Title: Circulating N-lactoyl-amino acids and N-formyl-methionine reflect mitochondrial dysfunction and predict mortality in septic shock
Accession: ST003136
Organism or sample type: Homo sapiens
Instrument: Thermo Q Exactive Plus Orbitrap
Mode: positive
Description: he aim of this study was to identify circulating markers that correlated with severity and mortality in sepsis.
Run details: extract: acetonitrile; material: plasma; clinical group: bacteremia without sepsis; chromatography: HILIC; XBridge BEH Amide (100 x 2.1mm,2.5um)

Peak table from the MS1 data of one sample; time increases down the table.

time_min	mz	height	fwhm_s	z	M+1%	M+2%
1.45	279.232	9.4e5	4	-	-	-
1.45	185.115	8.5e5	4	-	-	-
1.45	297.242	7.3e5	7	-	-	-
1.45	118.086	5.5e5	4	-	-	-
1.45	281.248	4.8e5	7	-	-	-
1.45	299.258	3.8e5	5	-	-	-
1.45	285.124	3.6e5	5	-	-	-
1.45	130.086	2.9e5	8	-	-	-
1.45	284.116	2.7e5	8	-	-	-
1.45	253.216	2.1e5	5	-	-	-
1.46	378.112	9.4e5	6	-	-	-
1.46	198.128	4.5e5	4	-	-	-
1.46	142.123	3.9e5	5	-	-	-
1.46	151.099	2.9e5	6	-	-	-
1.46	146.060	1.2e5	28	-	-	-
1.48	80.049	7.9e5	42	-	-	-
1.48	840.621	6.0e5	5	1	52	-
1.48	363.216	5.8e5	6	-	-	-
1.48	325.248	4.6e5	5	-	-	-
1.48	828.551	4.2e5	5	-	-	-
1.48	764.558	4.1e5	5	-	-	-
1.48	816.589	3.5e5	5	-	-	-
1.48	858.598	3.3e5	5	-	-	-
1.48	848.653	2.5e5	9	-	-	-
1.48	849.656	2.4e5	5	1	61	-
1.48	874.666	2.3e5	5	-	-	-
1.48	90.288	2.2e5	5	-	-	-
1.48	860.615	2.0e5	6	-	-	-
1.48	876.682	1.9e5	12	-	-	-
1.48	846.637	1.7e5	7	-	-	-
1.50	84.507	7.5e5	4	-	-	-
1.50	124.999	5.3e5	8	-	-	-
1.50	89.615	5.3e5	5	-	-	-
1.50	195.639	5.0e5	6	-	-	-
1.50	820.582	4.4e5	7	1	51	-
1.50	84.282	4.2e5	6	-	-	-
1.50	822.598	4.0e5	6	-	-	-
1.50	88.288	3.8e5	6	-	-	-
1.50	748.526	3.3e5	6	-	-	-
1.50	85.173	2.4e5	5	-	-	-
